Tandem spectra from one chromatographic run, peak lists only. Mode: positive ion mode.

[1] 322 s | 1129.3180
91.0580 <43> 149.0452 <28> 167.0556 <62> 221.0849 <29> 225.0433 <60> 239.0952 <86> 240.0964 <21> 281.0515 <13> 285.0099 <36> 299.0621 <100> 300.0628 <30> 344.9774 <13> 355.0704 <72> 356.0710 <32> 359.0289 <79> 360.0298 <38> 415.0367 <16> 429.0893 <23>

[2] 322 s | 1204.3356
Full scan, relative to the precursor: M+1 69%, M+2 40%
91.0578 <35> 149.0450 <27> 167.0556 <61> 221.0846 <26> 225.0432 <56> 239.0952 <93> 240.0963 <22> 285.0096 <26> 299.0620 <100> 300.0618 <28> 301.0603 <21> 344.9771 <15> 355.0707 <56> 356.0736 <21> 357.0676 <18> 359.0288 <67> 360.0294 <26> 361.0273 <24>

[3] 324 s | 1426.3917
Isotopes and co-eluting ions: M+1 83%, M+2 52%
149.0453 <28> 167.0554 <57> 221.0840 <31> 225.0429 <66> 239.0953 <100> 240.0954 <19> 281.0517 <14> 285.0089 <30> 299.0620 <86> 300.0618 <30> 344.9778 <13> 355.0706 <62> 356.0697 <22> 357.0673 <16> 359.0287 <72> 360.0302 <21> 429.0897 <18> 709.5981 <14>

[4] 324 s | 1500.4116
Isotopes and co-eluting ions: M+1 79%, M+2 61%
149.0448 <30> 167.0555 <65> 221.0852 <35> 225.0435 <67> 226.0448 <14> 239.0953 <96> 240.0947 <17> 281.0522 <15> 285.0100 <34> 299.0624 <100> 300.0630 <29> 355.0701 <58> 356.0711 <19> 357.0677 <13> 359.0287 <66> 360.0291 <25> 415.0388 <13> 429.0876 <12>

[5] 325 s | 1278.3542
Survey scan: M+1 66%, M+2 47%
91.0579 <19> 149.0455 <33> 167.0558 <68> 221.0852 <37> 225.0428 <58> 239.0951 <95> 240.0966 <19> 285.0096 <39> 286.0101 <15> 299.0616 <100> 300.0630 <27> 301.0589 <21> 344.9769 <19> 355.0698 <68> 356.0711 <27> 359.0286 <67> 360.0293 <25> 361.0274 <18>

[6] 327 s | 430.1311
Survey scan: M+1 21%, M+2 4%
97.0111 <100> 430.1311 <6>

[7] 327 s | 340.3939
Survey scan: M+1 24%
60.0814 <1> 73.0475 <1> 91.0582 <1> 340.3939 <100>

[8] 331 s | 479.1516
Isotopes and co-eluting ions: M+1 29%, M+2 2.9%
97.0112 <100> 479.1516 <8>

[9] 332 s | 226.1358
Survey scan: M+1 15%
81.0705 <1> 95.0860 <1> 151.0886 <1> 163.1483 <1> 173.1324 <1> 180.1748 <1> 208.1247 <1> 226.1357 <100>

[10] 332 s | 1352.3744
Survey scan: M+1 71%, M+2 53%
149.0448 <27> 167.0558 <57> 215.7780 <70> 221.0845 <27> 225.0431 <57> 239.0950 <100> 240.0963 <16> 285.0112 <33> 299.0622 <96> 300.0615 <28> 301.0618 <16> 344.9779 <19> 355.0706 <53> 356.0695 <25> 357.0695 <15> 359.0291 <60> 360.0295 <29> 418.9944 <15>

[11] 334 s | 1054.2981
73.0475 <38> 91.0579 <36> 149.0451 <24> 167.0558 <44> 221.0848 <22> 225.0433 <41> 227.0225 <6> 239.0953 <70> 281.0520 <13> 285.0102 <34> 299.0620 <100> 341.0163 <8> 344.9762 <16> 355.0704 <79> 359.0286 <63> 415.0365 <18> 418.9950 <10> 429.0899 <14>

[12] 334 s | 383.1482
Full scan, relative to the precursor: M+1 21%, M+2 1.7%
81.0706 <1> 210.0909 <1> 343.1356 <31> 363.1418 <15> 383.1481 <100>

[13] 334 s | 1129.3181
91.0579 <46> 149.0451 <30> 167.0557 <63> 221.0848 <27> 225.0432 <61> 239.0952 <90> 240.0959 <20> 285.0099 <37> 299.0622 <100> 300.0625 <32> 344.9763 <17> 355.0703 <74> 356.0702 <29> 359.0290 <78> 360.0296 <34> 415.0359 <15> 429.0897 <23> 430.0897 <12>

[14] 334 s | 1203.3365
91.0579 <29> 149.0451 <26> 167.0554 <57> 221.0847 <29> 225.0431 <63> 239.0950 <87> 240.0950 <18> 281.0522 <12> 285.0099 <28> 299.0619 <100> 300.0627 <33> 344.9765 <14> 355.0703 <53> 356.0714 <27> 359.0287 <75> 360.0301 <27> 415.0362 <19> 429.0910 <18>

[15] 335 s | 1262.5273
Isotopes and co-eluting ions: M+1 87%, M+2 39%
107.0496 <13> 135.0807 <100> 251.1432 <27> 255.1026 <4> 295.1331 <67> 345.1861 <13> 389.1751 <9> 549.2285 <21> 625.2553 <6> 759.3303 <4> 803.3217 <12> 879.3519 <9> 1013.4303 <10>

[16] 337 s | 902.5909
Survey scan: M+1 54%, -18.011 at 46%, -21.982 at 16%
86.0970 <7> 184.0736 <100>

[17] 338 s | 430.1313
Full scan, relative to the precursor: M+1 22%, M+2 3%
97.0112 <100> 430.1315 <6>

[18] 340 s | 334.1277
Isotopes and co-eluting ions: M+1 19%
294.1151 <100> 314.1213 <77> 334.1276 <38>

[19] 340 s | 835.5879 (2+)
117.0912 <21> 124.0807 <9> 131.0704 <7> 133.0861 <100> 146.0934 <6> 155.0988 <5> 175.0965 <6> 177.1124 <38> 184.0735 <65> 199.1261 <4> 218.2708 <16> 221.1398 <10> 300.0585 <5> 355.0699 <8> 356.0683 <6> 357.0667 <6> 690.8276 <4> 835.5847 <14>

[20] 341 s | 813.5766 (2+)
113.0601 <4> 117.0915 <12> 124.0814 <8> 125.0002 <4> 131.0708 <7> 133.0862 <89> 146.0942 <4> 155.0996 <7> 175.0970 <5> 177.1123 <35> 184.0737 <100> 185.0771 <11> 199.1261 <5> 215.5941 <26> 221.1396 <10> 662.5558 <7> 680.5710 <6>

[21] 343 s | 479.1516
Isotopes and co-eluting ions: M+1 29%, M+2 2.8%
97.0112 <100> 479.1509 <8>

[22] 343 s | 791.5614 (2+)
113.0604 <6> 117.0915 <14> 124.0811 <6> 131.0710 <8> 133.0861 <100> 146.0940 <4> 155.0994 <8> 175.0974 <5> 177.1124 <43> 184.0735 <37> 185.0775 <5> 199.1257 <8> 221.1390 <10>

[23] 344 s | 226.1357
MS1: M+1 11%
81.0703 <1> 95.0860 <1> 151.0883 <1> 180.1752 <1> 184.0891 <1> 208.1250 <1> 218.7839 <1> 226.1358 <100>

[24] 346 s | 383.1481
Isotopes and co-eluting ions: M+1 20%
210.0901 <1> 343.1357 <28> 363.1419 <14> 383.1482 <100>

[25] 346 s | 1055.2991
73.0475 <55> 91.0580 <45> 149.0452 <27> 167.0557 <53> 221.0848 <29> 225.0433 <48> 239.0954 <76> 240.0956 <20> 281.0518 <14> 285.0098 <36> 299.0619 <100> 300.0626 <33> 344.9770 <15> 355.0703 <71> 356.0717 <38> 359.0290 <57> 360.0294 <25> 415.0368 <17>

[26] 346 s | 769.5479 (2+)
111.1174 <4> 113.0605 <4> 117.0911 <15> 124.0812 <8> 131.0705 <9> 133.0862 <100> 155.0993 <7> 175.0965 <6> 177.1124 <44> 184.0738 <11> 199.1256 <8> 221.1387 <8> 701.7543 <5>

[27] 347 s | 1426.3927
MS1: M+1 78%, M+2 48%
149.0454 <32> 167.0558 <57> 221.0851 <31> 225.0430 <60> 226.0441 <14> 239.0954 <96> 240.0955 <18> 281.0519 <14> 285.0108 <25> 299.0622 <100> 300.0630 <19> 301.0597 <13> 344.9772 <17> 355.0704 <52> 356.0709 <19> 359.0290 <56> 360.0308 <24> 415.0365 <15>

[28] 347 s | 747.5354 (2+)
111.1170 <5> 117.0914 <19> 124.0809 <9> 131.0701 <7> 133.0863 <100> 146.0939 <5> 155.0993 <6> 175.0964 <5> 177.1127 <41> 184.0738 <79> 185.0767 <9> 199.1255 <5> 215.1642 <35> 221.1385 <8> 301.6328 <6>

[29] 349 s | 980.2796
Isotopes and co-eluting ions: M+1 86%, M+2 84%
73.0474 <31> 91.0579 <41> 149.0450 <19> 167.0558 <45> 184.0742 <7> 221.0854 <16> 225.0432 <40> 239.0952 <58> 281.0522 <12> 285.0095 <22> 299.0621 <100> 341.0198 <8> 344.9778 <13> 355.0699 <46> 359.0292 <73> 415.0374 <21> 418.9953 <8> 429.0905 <16>

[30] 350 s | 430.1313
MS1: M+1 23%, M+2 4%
97.0112 <100> 430.1317 <6>

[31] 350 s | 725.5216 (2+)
102.0683 <11> 111.1174 <5> 117.0915 <16> 124.0808 <7> 131.0708 <8> 133.0862 <100> 134.0899 <5> 146.0939 <5> 155.0999 <8> 175.0973 <6> 177.1125 <40> 184.0741 <10> 199.1257 <6> 215.2372 <11> 215.2637 <22> 221.1395 <9> 299.0637 <6>

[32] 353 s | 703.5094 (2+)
117.0914 <12> 119.0857 <12> 133.0862 <100> 177.1122 <40> 184.0733 <13> 215.7669 <11> 215.7938 <14> 221.1380 <14> 384.3261 <30> 385.3293 <50> 386.3324 <16> 401.3531 <20> 402.3563 <29> 403.3633 <11> 493.2510 <10> 549.3138 <11> 666.6044 <16> 667.6080 <19>

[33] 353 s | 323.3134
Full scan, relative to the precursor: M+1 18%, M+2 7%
95.0860 <1> 97.0111 <1> 217.0306 <1> 235.1304 <1> 265.1052 <1> 276.8555 <1> 300.0622 <2> 323.3136 <100>

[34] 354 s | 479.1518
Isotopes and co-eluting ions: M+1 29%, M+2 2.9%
97.0112 <100> 479.1521 <7>

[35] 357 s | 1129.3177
91.0580 <46> 149.0450 <28> 167.0558 <53> 221.0843 <25> 225.0435 <51> 239.0952 <86> 240.0959 <21> 285.0103 <36> 286.0114 <13> 299.0620 <100> 300.0630 <30> 344.9761 <12> 355.0706 <70> 356.0715 <27> 359.0291 <75> 360.0295 <32> 429.0902 <18> 430.0893 <13>

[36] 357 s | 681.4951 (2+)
100.1125 <17> 105.0705 <9> 117.0913 <4> 133.0861 <34> 177.1121 <16> 184.0735 <4> 364.3575 <16> 381.3844 <70> 384.3268 <13> 400.3208 <10> 401.3557 <6> 417.3465 <10> 639.3221 <5> 645.6303 <100> 663.6364 <4>

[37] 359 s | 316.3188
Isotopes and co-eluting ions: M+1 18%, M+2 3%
213.2032 <1> 316.3189 <100>

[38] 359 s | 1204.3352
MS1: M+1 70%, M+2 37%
91.0579 <33> 149.0450 <29> 167.0556 <63> 221.0851 <27> 225.0428 <64> 239.0953 <87> 240.0955 <21> 285.0094 <34> 299.0620 <100> 300.0621 <34> 301.0609 <26> 355.0699 <61> 356.0718 <20> 357.0693 <22> 359.0291 <70> 360.0276 <30> 361.0267 <21> 415.0381 <17>

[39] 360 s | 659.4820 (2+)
95.0862 <6> 97.1018 <12> 102.0680 <14> 117.0913 <15> 123.0805 <6> 124.0809 <7> 131.0708 <9> 133.0862 <100> 155.0995 <10> 175.0961 <6> 177.1122 <49> 221.1391 <13> 301.6371 <10> 373.3446 <10> 571.4960 <14> 571.9995 <9> 601.4781 <6> 641.5102 <11>

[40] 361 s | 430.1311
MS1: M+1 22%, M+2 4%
97.0112 <100> 430.1315 <6>

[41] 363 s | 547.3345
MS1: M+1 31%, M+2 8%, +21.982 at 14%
111.0444 <77> 195.0000 <21> 215.2500 <5> 251.0262 <24> 269.0367 <100> 481.8191 <6> 547.3358 <6>

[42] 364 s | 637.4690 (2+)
89.0603 <44> 95.0861 <8> 109.1016 <10> 133.0862 <34> 145.1015 <9> 147.1171 <8> 159.1170 <12> 177.1123 <15> 213.1643 <11> 253.1953 <15> 255.2112 <7> 337.0234 <17> 381.3158 <10> 393.0879 <18> 469.1184 <8> 525.1798 <39> 581.2423 <100> 582.2443 <7>

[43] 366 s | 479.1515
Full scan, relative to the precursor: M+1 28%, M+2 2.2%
97.0112 <100> 479.1525 <7>

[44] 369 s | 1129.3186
91.0580 <45> 149.0452 <27> 167.0557 <57> 215.0683 <30> 221.0844 <28> 225.0431 <58> 239.0954 <95> 240.0958 <24> 285.0092 <36> 299.0620 <100> 300.0630 <33> 355.0702 <75> 356.0714 <36> 359.0290 <82> 360.0291 <32> 415.0362 <15> 429.0907 <24> 430.0900 <17>

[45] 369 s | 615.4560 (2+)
85.1018 <13> 87.0448 <17> 89.0603 <100> 97.1016 <7> 102.0681 <7> 117.0915 <9> 124.0811 <9> 133.0861 <74> 146.0937 <6> 155.0997 <12> 175.0962 <6> 177.1124 <33> 199.1260 <8> 215.0279 <17> 215.0546 <29> 221.1391 <8> 599.5021 <7> 600.0047 <4>

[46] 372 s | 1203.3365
91.0579 <27> 149.0452 <33> 167.0557 <60> 221.0841 <23> 225.0430 <56> 239.0952 <79> 240.0948 <17> 281.0525 <13> 285.0095 <31> 299.0620 <100> 300.0629 <33> 344.9774 <14> 355.0699 <53> 356.0698 <23> 359.0290 <70> 360.0284 <32> 415.0392 <16> 429.0884 <18>

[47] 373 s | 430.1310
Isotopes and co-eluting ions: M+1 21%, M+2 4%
97.0112 <100> 430.1311 <6>

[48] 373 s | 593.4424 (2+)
83.0861 <8> 85.1017 <14> 87.0447 <14> 89.0603 <100> 95.0861 <4> 97.1015 <5> 99.1176 <6> 102.0682 <13> 111.1174 <6> 117.0918 <8> 124.0815 <6> 129.9297 <4> 131.0708 <6> 133.0863 <81> 177.1120 <34> 199.1263 <7> 221.1387 <11> 704.3286 <8>

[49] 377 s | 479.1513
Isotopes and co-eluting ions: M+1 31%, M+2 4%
97.0112 <100> 479.1513 <8>

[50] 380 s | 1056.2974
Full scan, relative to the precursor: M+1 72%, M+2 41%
73.0475 <55> 91.0578 <48> 149.0452 <29> 167.0557 <55> 221.0851 <24> 225.0434 <54> 239.0956 <79> 240.0964 <21> 285.0100 <35> 299.0621 <100> 300.0627 <36> 301.0600 <27> 355.0706 <73> 356.0702 <26> 357.0683 <27> 359.0295 <52> 360.0296 <25> 361.0279 <21>

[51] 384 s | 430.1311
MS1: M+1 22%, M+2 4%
97.0112 <100> 430.1316 <6>

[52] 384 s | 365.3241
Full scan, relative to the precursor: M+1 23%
60.9248 <1> 63.0425 <1> 81.0529 <1> 95.0862 <1> 99.0634 <3> 126.0527 <2> 185.0424 <2> 203.0531 <4> 240.2328 <1> 262.2141 <1> 291.2878 <1> 301.6829 <1> 307.2722 <2> 347.3134 <2> 365.3241 <100>

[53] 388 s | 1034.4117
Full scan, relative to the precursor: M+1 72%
107.0498 <5> 135.0807 <100> 161.0605 <4> 211.1119 <13> 251.1435 <43> 255.1021 <60> 295.1332 <77> 345.1851 <11> 505.2390 <5> 509.1990 <9> 549.2289 <20> 585.2250 <5> 625.2577 <8> 763.2930 <6> 803.3157 <6> 839.3190 <8> 879.3536 <8> 973.3970 <35>

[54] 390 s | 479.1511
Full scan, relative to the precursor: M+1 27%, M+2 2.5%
97.0112 <100> 479.1516 <7>

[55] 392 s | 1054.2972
73.0475 <39> 91.0580 <35> 149.0451 <21> 167.0558 <48> 221.0848 <23> 225.0434 <43> 227.0229 <6> 239.0953 <72> 281.0529 <13> 285.0097 <32> 299.0621 <100> 341.0190 <5> 344.9764 <17> 355.0703 <81> 359.0286 <69> 415.0381 <20> 418.9965 <9> 429.0899 <14>

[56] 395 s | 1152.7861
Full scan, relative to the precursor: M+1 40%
495.3219 <8> 496.3259 <5> 587.3870 <94> 588.3898 <100>

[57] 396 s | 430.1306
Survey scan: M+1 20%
97.0111 <100> 430.1303 <5>

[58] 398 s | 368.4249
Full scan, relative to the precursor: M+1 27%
60.0815 <1> 368.4254 <100>

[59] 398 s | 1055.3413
73.0475 <67> 91.0580 <37> 149.0451 <38> 167.0555 <47> 221.0845 <29> 225.0431 <49> 239.0954 <79> 240.0965 <17> 281.0513 <18> 285.0103 <38> 299.0616 <100> 300.0626 <34> 355.0702 <80> 356.0715 <41> 359.0287 <55> 360.0298 <28> 415.0395 <18> 1055.3425 <43>

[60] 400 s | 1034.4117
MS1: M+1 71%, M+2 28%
107.0497 <4> 135.0807 <100> 161.0598 <5> 211.1122 <15> 251.1435 <53> 255.1018 <70> 295.1332 <87> 345.1852 <10> 389.1749 <5> 509.1956 <11> 549.2287 <24> 585.2233 <5> 625.2598 <9> 763.2894 <7> 803.3183 <4> 839.3249 <11> 879.3491 <9> 973.3945 <44>

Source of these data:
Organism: Danio rerio
Mass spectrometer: Thermo Q Exactive HF-X Orbitrap
Study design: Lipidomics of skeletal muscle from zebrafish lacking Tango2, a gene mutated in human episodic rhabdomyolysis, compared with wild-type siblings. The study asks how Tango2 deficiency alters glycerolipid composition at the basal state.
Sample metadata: method: reversed phase C18, positive/negative switching, lipidomics; material: muscle; time: 4 weeks; genotype: tango2 mutant; chromatography: Reversed phase; ACQUITY UPLC BEH C18 (100 x 2.1mm,1.7um)
Title: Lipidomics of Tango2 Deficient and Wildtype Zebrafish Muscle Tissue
